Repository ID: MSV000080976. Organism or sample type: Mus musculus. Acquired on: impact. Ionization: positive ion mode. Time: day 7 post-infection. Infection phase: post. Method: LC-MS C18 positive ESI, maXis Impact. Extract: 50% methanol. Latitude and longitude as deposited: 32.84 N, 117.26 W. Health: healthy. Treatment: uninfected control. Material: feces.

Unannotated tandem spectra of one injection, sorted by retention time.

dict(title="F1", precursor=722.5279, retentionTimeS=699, peak_mz=[467.3100,438.2896,409.2695,496.3312,447.2940,679.4610,380.2470,525.3527,621.4180,389.2524,505.3361,563.3768,175.1367,117.0960], h=[9999,9325,9115,8954,8090,7387,6523,6440,6327,6152,5956,5786,4887,4733])

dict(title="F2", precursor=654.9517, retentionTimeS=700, peak_mz=[652.4389,652.9407,652.6830,653.1923,226.9532,562.3686,653.4359,410.2585,504.3239,651.4257,417.2644,555.3723,569.3832,482.3190], h=[9999,7572,5205,4716,4526,4243,4165,4133,4021,3942,3706,3610,3581,3564])

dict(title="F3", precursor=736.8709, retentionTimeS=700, peak_mz=[460.3044,431.2793,467.3095,489.3218,438.2891,447.2924,723.4858,679.4613,409.2679,402.2604,117.0962,496.3320,518.3416,389.2506], h=[9999,9618,9584,9203,8666,8383,7714,7519,7431,7304,7280,6933,6581,6450])

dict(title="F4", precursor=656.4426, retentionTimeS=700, peak_mz=[656.4381,424.2750,453.2986,395.2518,511.3374,447.2901,489.3219,569.3794,652.9415,115.0808,405.2555,497.3220,482.3133,467.3107], h=[9999,1179,968,886,835,804,730,701,691,688,675,675,667,659])

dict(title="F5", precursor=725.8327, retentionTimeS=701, peak_mz=[725.8329,438.2901,467.3102,496.3305,409.2687,447.2936,679.4595,621.4166,389.2518,505.3349,525.3518,563.3762,117.0960,380.2471], h=[9999,929,851,729,720,692,637,622,571,567,545,529,497,490])

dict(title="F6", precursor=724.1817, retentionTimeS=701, peak_mz=[467.3107,438.2899,409.2688,447.2937,679.4598,621.4167,496.3314,505.3344,525.3520,389.2528,563.3762,380.2478,117.0958,554.3727], h=[9999,8876,8695,8598,8285,7802,7514,7216,6752,6620,6415,5468,5209,4616])

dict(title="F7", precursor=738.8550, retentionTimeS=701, peak_mz=[489.3213,409.2678,431.2818,402.2605,460.3028,117.0961,438.2892,447.2943,723.4843,467.3112,518.3430,621.4182,505.3349,433.2784], h=[9999,9717,9327,8911,8608,8562,8377,8223,8202,7679,7576,7510,7412,7273])

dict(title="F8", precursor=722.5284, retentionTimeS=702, peak_mz=[438.2899,467.3105,409.2682,447.2934,525.3518,679.4599,496.3317,621.4182,505.3351,380.2484,389.2535,563.3759,117.0955,496.8328], h=[9999,9569,8446,7861,6440,6410,6327,6205,5839,5576,5532,4936,4834,4367])

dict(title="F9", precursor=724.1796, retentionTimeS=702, peak_mz=[438.2887,447.2928,467.3094,679.4594,496.3306,409.2686,621.4187,563.3759,505.3345,525.3510,380.2474,389.2511,117.0957,175.1366], h=[9999,9018,8827,8681,7485,7480,7162,6801,6738,6132,5971,5971,5756,4780])

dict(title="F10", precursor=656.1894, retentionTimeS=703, peak_mz=[656.1887,511.3337,482.3104,424.2722,453.2952,395.2517,489.3193,554.3725,519.3378,576.3824,511.8354,540.3561,117.0942,226.9561], h=[9999,581,542,529,521,467,452,424,412,400,393,380,377,373])

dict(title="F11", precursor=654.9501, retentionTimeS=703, peak_mz=[453.2956,431.2816,467.3115,402.2619,496.3308,117.0963,389.2538,652.4392,651.4243,554.3700,115.0809,226.9532,525.3489,612.4101], h=[9999,8774,8456,7924,7900,7421,7314,7206,7153,7099,6913,6913,6835,6835])

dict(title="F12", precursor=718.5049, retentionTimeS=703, peak_mz=[447.2921,467.3099,496.3293,505.3349,438.2890,409.2685,679.4592,389.2524,117.0954,563.3767,175.1370,621.4167,525.3533,380.2476], h=[9999,9501,9135,9135,8603,8290,8266,8036,7782,6908,6811,6562,6386,5893])

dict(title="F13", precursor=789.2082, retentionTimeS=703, peak_mz=[789.2054,740.5086,438.2894,417.2672,475.3088,504.3279,740.1730,740.8343,409.2661,389.2531,157.1271,446.2852,447.2968,175.1373], h=[9999,536,465,465,465,440,394,390,389,388,381,378,375,339])

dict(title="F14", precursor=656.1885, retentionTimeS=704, peak_mz=[656.1871,117.0966,467.3128,554.3679,460.3008,133.0885,540.3602,496.3258,598.3954,563.3717,547.3578,621.4162,525.8463,419.2601], h=[9999,692,679,578,514,449,443,437,428,425,420,395,394,388])

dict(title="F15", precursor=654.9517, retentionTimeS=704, peak_mz=[117.0960,554.3732,511.3332,525.3508,540.3593,175.1362,438.7886,438.2900,489.3210,652.4359,366.2333,504.3257,569.3804,505.3286], h=[9999,7416,6742,6166,6113,5937,5912,5864,5839,5839,5790,5790,5537,5185])

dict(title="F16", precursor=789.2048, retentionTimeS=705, peak_mz=[789.2056,504.3282,117.0960,740.5046,562.3740,409.2688,533.3490,446.2858,740.8438,505.3303,725.8348,438.2864,740.1786,467.3100], h=[9999,505,488,453,420,404,389,387,379,371,370,358,354,353])

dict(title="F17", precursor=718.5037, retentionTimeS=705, peak_mz=[447.2927,438.2890,467.3120,505.3349,117.0956,621.4177,679.4583,409.2682,496.3303,563.3774,389.2513,175.1362,525.3492,380.2471], h=[9999,8715,8651,8070,7499,7455,7411,6503,6337,6313,6298,5663,5507,5497])

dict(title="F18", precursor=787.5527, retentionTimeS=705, peak_mz=[117.0957,740.5078,175.1374,447.2940,438.2903,446.2881,389.2485,467.3077,563.3779,533.3481,679.4575,475.3075,737.4963,621.4196], h=[9999,8334,7773,6264,6171,6088,6005,5668,5380,5273,5214,5205,5190,5107])

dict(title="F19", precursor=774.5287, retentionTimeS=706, peak_mz=[774.5290,725.8323,725.4985,726.1683,467.3073,438.2886,424.2730,511.3345,453.2916,117.0949,726.5015,496.3315,737.5044,409.2657], h=[9999,1616,1084,841,544,539,514,492,475,462,454,444,385,382])

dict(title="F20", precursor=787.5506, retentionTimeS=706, peak_mz=[740.5080,446.2881,505.3338,117.0953,475.3052,417.2672,409.2662,447.2910,175.1359,99.0857,533.3501,389.2545,621.4174,504.3253], h=[9999,9589,8905,7870,7465,7426,7367,7294,7260,6850,6728,6694,6562,6152])

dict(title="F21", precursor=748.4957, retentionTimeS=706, peak_mz=[725.4961,725.8300,726.1652,726.5008,726.8326,745.1718,744.8383,745.5093,727.1682,745.8375], h=[9999,9672,7050,3244,1521,1225,1049,643,545,454])

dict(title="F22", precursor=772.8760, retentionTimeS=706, peak_mz=[725.4953,725.8317,726.1628,453.2936,438.2887,482.3133,175.1363,511.3341,496.3293,769.8591,424.2726,737.4928,726.5056,467.3046], h=[9999,9887,6943,4055,3752,3564,3513,3479,3447,3278,3274,3242,3171,2988])

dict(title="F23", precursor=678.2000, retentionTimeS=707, peak_mz=[678.2029,496.3310,467.3083,375.2241,447.2898,525.3500,583.3998,525.8514,380.2442,549.3445,402.2534,175.1351,433.2694,669.3977], h=[9999,1881,1504,1206,1152,1139,1071,1030,1003,909,855,850,850,846])

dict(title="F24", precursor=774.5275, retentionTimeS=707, peak_mz=[774.5281,725.8317,725.4954,726.1654,482.3131,424.2706,453.2957,438.2862,467.3087,511.3371,117.0952,737.4980,447.2947,679.4593], h=[9999,1338,834,635,603,596,574,457,442,421,397,378,369,359])

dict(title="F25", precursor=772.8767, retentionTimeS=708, peak_mz=[725.8312,725.4982,726.1661,467.3099,540.3567,175.1374,737.4996,453.2943,482.3132,424.2697,679.4615,117.0953,496.3282,726.4966], h=[9999,7768,7055,3850,3801,3569,3554,3332,3327,3208,3088,2856,2846,2785])

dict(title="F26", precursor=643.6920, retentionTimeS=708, peak_mz=[640.4089,518.3394,640.9100,641.4155,409.2731,133.0903,438.2874,489.3195,496.3292,641.9254,482.3134,583.3917,511.3325,467.3079], h=[9999,4204,4204,3767,3593,3354,3091,3076,3025,2890,2467,2467,2401,2361])

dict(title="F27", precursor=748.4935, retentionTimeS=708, peak_mz=[725.8307,725.4958,726.1635,726.5008,745.1754,744.8412,726.8303,745.5087,745.8412,727.1772,746.1791], h=[9999,9491,6479,3454,1982,1968,1406,1368,737,505,403])

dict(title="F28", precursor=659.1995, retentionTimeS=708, peak_mz=[656.1880,656.4387,655.9373,656.6892,659.1971,656.9420,657.1907,657.4394,644.9373], h=[9999,7836,5117,4401,3200,2433,828,603,334])

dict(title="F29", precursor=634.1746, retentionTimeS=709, peak_mz=[634.1755,226.9550,158.9683,631.4043,511.3312,373.2358,431.2832,632.4045,432.2755,496.3310,117.0951,540.3567,374.2233,90.9826], h=[9999,2062,1017,679,484,411,400,395,343,315,306,299,292,286])

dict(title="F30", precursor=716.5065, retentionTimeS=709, peak_mz=[714.7238,714.9763,714.4725,467.3068,438.2881,496.3301,447.2953,380.2499,505.3342,409.2672,175.1350,525.3521,117.0948,389.2496], h=[9999,9477,8105,4619,4450,3916,3606,3474,3413,3205,3203,2920,2641,2602])

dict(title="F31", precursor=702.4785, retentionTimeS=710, peak_mz=[226.9544,117.0957,699.4549,700.4606,467.3098,505.3304,681.9523,699.9615,496.3330,133.0919,482.3193,389.2489,698.9554,438.2885], h=[9999,8676,8300,5883,5546,5400,5170,4848,4758,4650,4597,4472,4348,4328])

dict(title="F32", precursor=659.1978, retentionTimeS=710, peak_mz=[656.1880,656.4377,655.9371,656.6873,659.1945,656.9390,645.1842,657.1877,657.4326,644.9312,438.2873], h=[9999,7753,4995,4331,3127,2024,672,583,485,426,325])

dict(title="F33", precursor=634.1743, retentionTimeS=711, peak_mz=[634.1728,226.9529,158.9676,631.3987,409.2655,467.3067,90.9816,117.0943,518.3467,467.8059,431.2740,438.2857,525.8531,632.3872], h=[9999,1919,762,661,467,445,429,406,395,326,319,294,292,269])

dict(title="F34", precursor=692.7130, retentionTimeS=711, peak_mz=[692.7090,689.4540,226.9513,117.0956,496.3242,468.2993,526.3395,562.3683,584.3851,497.3199,409.2669,525.3524,678.4555,405.2437], h=[9999,1232,1099,1018,834,765,756,742,737,698,670,652,643,638])

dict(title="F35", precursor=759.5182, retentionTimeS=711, peak_mz=[759.5167,740.1683,740.5062,740.8376,447.2924,518.3428,489.3243,737.4974,117.0949,505.3349,431.2803,460.3001,467.3062,679.4563], h=[9999,768,721,639,625,600,569,562,544,544,539,526,505,496])

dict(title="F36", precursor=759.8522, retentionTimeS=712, peak_mz=[759.8514,489.3217,740.5046,117.0957,460.3043,438.2880,431.2815,518.3409,467.3048,402.2599,433.2741,489.8219,409.2681,518.8427], h=[9999,517,517,500,495,485,461,399,392,384,381,380,377,369])

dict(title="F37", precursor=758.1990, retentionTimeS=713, peak_mz=[117.0950,438.2862,489.3197,460.2990,737.4964,505.3347,431.2787,496.3306,723.4796,621.4132,157.1263,409.2714,447.2883,402.2559], h=[9999,9091,8090,6313,6127,5995,5615,5405,5346,5302,5180,5107,5097,4948])

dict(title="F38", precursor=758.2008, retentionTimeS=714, peak_mz=[460.2997,525.3505,431.2787,467.3077,438.2879,433.2744,496.3285,679.4529,505.3304,117.0950,737.4935,489.3202,547.3619,518.3416], h=[9999,8715,8578,8461,8417,8246,8124,7851,7587,7509,7455,7377,7123,7094])

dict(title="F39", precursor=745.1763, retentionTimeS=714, peak_mz=[745.1766,725.8301,725.4955,726.1638,726.4958,438.2900,467.3074,525.3511,409.2663,496.3274,679.4583,447.2896,737.4958,505.3348], h=[9999,3093,2447,1932,986,867,862,716,710,708,657,656,617,586])

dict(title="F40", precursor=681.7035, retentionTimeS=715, peak_mz=[681.7049,678.6987,678.4421,678.2009,468.2980,678.4121,533.3486,555.3544,497.3164,519.3300,505.3356,381.2369,117.0945,175.1350], h=[9999,696,663,644,627,589,578,560,548,543,521,518,481,472])

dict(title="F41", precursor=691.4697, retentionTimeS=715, peak_mz=[117.0947,525.3508,670.9505,496.3264,395.2526,482.3152,691.4637,226.9552,467.3065,533.3530,389.2500,115.0787,175.1350,490.3130], h=[9999,7260,6952,6913,6474,6415,6264,5727,5688,5615,5537,5458,5248,5209])

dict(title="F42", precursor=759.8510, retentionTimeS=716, peak_mz=[759.8516,489.3173,431.2788,460.2991,438.2857,467.3075,496.3279,518.3397,117.0942,723.4814,447.2908,737.4985,409.2681,402.2601], h=[9999,573,538,529,489,450,443,417,399,382,377,377,376,368])

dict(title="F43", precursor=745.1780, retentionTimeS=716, peak_mz=[745.1754,725.8291,725.4924,726.1621,438.2866,409.2664,496.3280,467.3081,447.2914,737.4967,525.3496,505.3310,679.4545,554.3735], h=[9999,1658,1629,1114,931,920,870,842,774,761,682,639,606,597])

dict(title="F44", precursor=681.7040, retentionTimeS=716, peak_mz=[681.7034,540.3541,678.4249,388.2466,417.2624,482.3147,175.1358,424.2708,117.0947,439.2781,555.3659,475.3064,679.4387,518.3453], h=[9999,612,580,547,526,526,518,509,501,482,473,464,464,449])

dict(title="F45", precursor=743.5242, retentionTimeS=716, peak_mz=[740.4995,725.4951,725.8302,438.2885,740.8395,467.3089,740.1708,496.3296,737.4971,505.3325,679.4578,409.2682,389.2508,447.2929], h=[9999,7265,6635,5986,5722,5507,5239,5229,4682,4619,4326,4213,4033,4008])

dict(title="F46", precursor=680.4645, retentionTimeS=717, peak_mz=[677.4048,677.4559,678.1980,677.9526,678.4047,680.4631,678.4501,117.0945,468.2932,438.2868,446.2856,519.3373,489.3172,504.3243], h=[9999,5341,4726,4665,4594,3906,3816,3005,2986,2915,2783,2561,2551,2541])

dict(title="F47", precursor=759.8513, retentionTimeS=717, peak_mz=[759.8510,467.3080,431.2778,460.2986,409.2654,489.3194,117.0948,496.3311,438.2864,518.3412,402.2599,737.4979,679.4559,547.3600], h=[9999,569,557,533,509,503,495,423,388,382,361,346,340,328])

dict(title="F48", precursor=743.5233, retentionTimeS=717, peak_mz=[740.4968,467.3071,438.2863,737.4948,725.4914,409.2686,447.2925,496.3278,679.4568,389.2489,525.3495,725.8279,621.4158,740.1691], h=[9999,8861,7944,7939,7226,7201,6933,6816,6000,5976,5927,5634,5292,5224])

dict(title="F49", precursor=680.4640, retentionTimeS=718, peak_mz=[677.4058,680.4604,678.4114,175.1356,439.2803,467.3042,482.3122,525.3405,577.3790,475.2982,117.0959,417.2626,555.3596,447.2876], h=[9999,5722,5541,4213,3110,3069,2951,2907,2844,2780,2771,2749,2685,2654])

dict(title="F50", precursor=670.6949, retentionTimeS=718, peak_mz=[670.6970,667.4409,667.1950,667.6915,497.3197,533.3433,410.2528,504.3279,460.3001,577.3668,613.3994,417.2630,555.3654,468.2964], h=[9999,1286,1041,793,570,566,555,524,490,486,462,442,439,437])

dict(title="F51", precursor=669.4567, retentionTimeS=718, peak_mz=[666.4538,666.2018,666.7030,666.9453,667.4461,667.1960,226.9536,665.9499,475.3067,417.2681,555.3705,667.6899,395.2518,562.3668], h=[9999,6479,5683,5517,5180,5058,4941,4851,2014,1952,1863,1793,1719,1670])

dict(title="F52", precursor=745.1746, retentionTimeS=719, peak_mz=[745.1755,467.3069,438.2864,496.3278,409.2645,447.2909,525.3467,679.4572,737.4954,380.2457,621.4141,563.3727,505.3315,117.0946], h=[9999,957,917,817,710,663,660,626,621,537,517,485,476,466])

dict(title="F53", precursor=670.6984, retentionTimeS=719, peak_mz=[670.6965,667.4479,667.6888,117.0948,417.2614,548.3445,424.2701,439.2777,461.2899,667.1924,453.2881,555.3564,526.3409,504.3269], h=[9999,774,492,490,469,458,435,417,417,395,380,377,369,368])

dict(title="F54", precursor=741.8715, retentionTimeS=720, peak_mz=[467.3072,438.2867,496.3281,409.2667,737.4948,447.2898,525.3489,679.4544,389.2495,505.3319,621.4127,563.3726,496.8286,467.8108], h=[9999,9848,7787,7753,7665,7587,6860,6567,6323,5952,5756,5624,5219,5205])

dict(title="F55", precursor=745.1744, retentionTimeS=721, peak_mz=[745.1743,467.3060,438.2868,496.3280,447.2905,737.4948,409.2651,525.3478,679.4567,380.2448,621.4125,505.3308,389.2495,117.0948], h=[9999,1030,802,776,711,704,663,646,642,543,521,519,516,513])

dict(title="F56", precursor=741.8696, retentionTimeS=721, peak_mz=[438.2863,467.3070,496.3270,409.2662,447.2905,737.4960,679.4553,525.3488,505.3309,380.2450,621.4150,554.3672,467.8074,563.3707], h=[9999,9706,8564,8246,7709,7446,6616,6313,6054,5781,5248,5141,4973,4973])

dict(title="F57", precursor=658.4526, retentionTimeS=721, peak_mz=[656.1855,656.4392,655.9301,656.6794,117.0963,467.3076,226.9544,656.9389,424.2688,453.2941,496.3262,380.2459,540.3530,475.3042], h=[9999,7653,5861,4012,2414,2181,2099,2002,1693,1548,1539,1524,1443,1418])

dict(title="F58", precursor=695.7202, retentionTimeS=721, peak_mz=[692.7073,692.9590,692.4589,695.7181,693.2085,693.4619,681.7036,681.9534,226.9544,681.4511,693.7149,525.3472,438.2851,583.3964], h=[9999,7646,6161,5122,4660,2494,1780,1116,997,986,556,526,514,460])

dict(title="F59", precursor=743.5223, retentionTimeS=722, peak_mz=[438.2852,467.3060,496.3264,409.2648,737.4955,525.3473,679.4552,447.2895,563.3714,505.3307,389.2489,621.4138,117.0949,554.3694], h=[9999,9730,9413,8666,8276,7768,7651,7450,7006,6923,6884,6865,6152,5698])

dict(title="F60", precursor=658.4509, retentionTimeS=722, peak_mz=[656.4356,656.1852,655.9299,656.6863,226.9529,583.3858,511.3296,439.2793,475.2990,591.3953,525.3434,540.3535,389.2437,555.3579], h=[9999,8420,6336,5702,4478,3081,2892,2764,2613,2532,2461,2461,2391,2380])

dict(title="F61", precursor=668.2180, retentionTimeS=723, peak_mz=[666.4496,666.2035,665.9569,666.7004,226.9525,447.2863,409.2647,504.3251,158.9668,417.2623,133.0884,467.3066,115.0800,496.8270], h=[9999,9096,6777,6205,4201,3359,3222,2883,2673,2658,2644,2619,2431,2372])

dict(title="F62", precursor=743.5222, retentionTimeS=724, peak_mz=[467.3065,737.4956,438.2849,679.4536,447.2896,496.3271,409.2660,621.4115,525.3467,505.3305,117.0942,563.3716,389.2487,380.2446], h=[9999,9540,9374,8959,8647,8544,8022,7665,7138,6889,6816,6762,6337,6147])

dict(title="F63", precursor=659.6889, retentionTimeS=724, peak_mz=[659.6883,656.4321,424.2705,453.2914,117.0946,540.3532,533.3447,226.9526,446.2854,467.3060,395.2438,656.1781,410.2646,482.3136], h=[9999,787,545,536,531,506,477,471,460,458,453,444,435,424])

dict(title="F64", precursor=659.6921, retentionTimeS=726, peak_mz=[659.6909,117.0957,409.2665,417.2656,511.3356,554.3679,446.2860,438.2883,419.2613,540.3488,612.4199,496.3213,453.2935,467.3052], h=[9999,568,528,508,478,450,421,395,388,386,383,365,363,333])

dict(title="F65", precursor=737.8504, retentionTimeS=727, peak_mz=[438.2900,447.2928,117.0959,679.4557,467.3100,505.3339,563.3749,525.3506,409.2699,621.4169,496.3312,389.2515,175.1374,380.2477], h=[9999,9740,8671,8588,8324,7987,7792,7695,7621,7485,7387,6347,5952,5654])

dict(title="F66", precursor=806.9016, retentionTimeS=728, peak_mz=[117.0953,157.1258,504.3302,475.3050,438.2885,175.1356,99.0856,795.5339,505.3388,409.2669,447.2939,417.2626,753.4949,389.2504], h=[9999,7729,6952,6684,6357,6191,6113,5898,5561,5493,5346,5058,5034,4853])

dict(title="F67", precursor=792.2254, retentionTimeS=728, peak_mz=[745.1789,744.8452,117.0951,745.5093,175.1368,380.2471,540.3513,424.2737,737.4984,525.3496,482.3196,467.3095,447.2941,157.1252], h=[9999,9667,9027,8354,5981,5283,5258,5151,4924,4838,4819,4619,4362,4257])

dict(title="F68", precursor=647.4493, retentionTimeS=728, peak_mz=[644.9313,645.4269,645.1817,525.3511,518.3449,460.3039,554.3731,447.2946,87.0508,482.3089,438.7917,496.3262,645.6843,424.2654], h=[9999,8206,8148,4237,3859,3806,3661,3466,3358,3358,3088,3035,3015,2909])

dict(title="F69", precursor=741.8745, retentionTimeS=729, peak_mz=[438.2899,467.3103,409.2679,737.4993,496.3305,525.3519,447.2936,380.2478,505.3333,679.4588,621.4183,563.3745,389.2512,554.3712], h=[9999,9999,8827,8485,8266,7275,6908,6816,6791,6401,6381,5693,5366,5122])

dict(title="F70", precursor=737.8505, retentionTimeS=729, peak_mz=[447.2935,117.0956,496.3304,438.2894,467.3096,505.3346,389.2511,621.4185,679.4587,409.2677,563.3745,175.1359,525.3517,380.2489], h=[9999,9101,8495,8417,8412,8261,7504,7465,7245,7236,7065,7035,6054,5434])

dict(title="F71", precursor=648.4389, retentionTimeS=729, peak_mz=[648.4391,645.1860,646.4218,438.2930,467.3170,117.0959,548.3569,583.3972,431.2786,525.3533,645.4342,646.9266,518.3447,554.3771], h=[9999,862,862,784,778,722,722,664,653,653,614,569,561,561])

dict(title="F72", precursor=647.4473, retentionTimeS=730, peak_mz=[496.3332,644.9315,645.1882,438.2869,518.3428,489.3238,409.2635,446.2874,447.2970,540.3585,117.0968,99.0863,554.3718,533.3400], h=[9999,9842,9464,7920,7606,7196,6814,6814,6625,6310,6184,6121,6090,5964])

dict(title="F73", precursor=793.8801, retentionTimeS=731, peak_mz=[793.8799,745.1829,744.8465,467.3115,117.0959,453.2937,424.2747,745.5130,511.3372,767.5159,569.3778,496.3312,482.3145,447.2947], h=[9999,848,608,599,552,547,506,493,465,446,415,415,400,394])

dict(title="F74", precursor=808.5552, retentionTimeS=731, peak_mz=[808.5557,117.0963,447.2905,175.1378,417.2673,475.3069,438.2867,446.2838,533.3467,467.3105,562.3699,563.3740,496.3314,562.8682], h=[9999,642,410,409,384,383,380,378,378,375,369,364,352,349])

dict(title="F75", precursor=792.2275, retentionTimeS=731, peak_mz=[745.1831,745.5131,744.8417,438.2911,117.0964,767.5103,453.2949,409.2704,482.3152,737.4993,175.1377,511.3367,419.2615,505.3351], h=[9999,7284,6244,6074,5761,5727,5566,5278,5224,5092,5063,4921,4560,4545])

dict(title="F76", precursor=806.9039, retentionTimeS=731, peak_mz=[117.0955,504.3284,475.3098,175.1380,438.2905,447.2964,446.2847,496.3314,533.3501,562.3679,621.4146,467.3124,233.1768,505.3369], h=[9999,9110,7880,7797,7397,6752,6713,6362,6083,5937,5488,5302,5229,5058])

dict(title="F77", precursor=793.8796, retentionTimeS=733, peak_mz=[793.8806,745.1807,745.5221,744.8484,482.3139,424.2737,453.2934,117.0949,467.3102,767.5130,511.3324,569.3795,395.2603,679.4604], h=[9999,779,752,529,504,456,455,431,430,388,386,386,352,347])

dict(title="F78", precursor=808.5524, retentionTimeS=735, peak_mz=[808.5545,175.1373,475.3110,438.2935,157.1274,117.0966,737.5047,475.8081,496.3358,226.9561,591.3915,438.7924,467.8201,564.3788], h=[9999,1345,1163,1019,808,804,732,715,698,694,694,685,655,609])
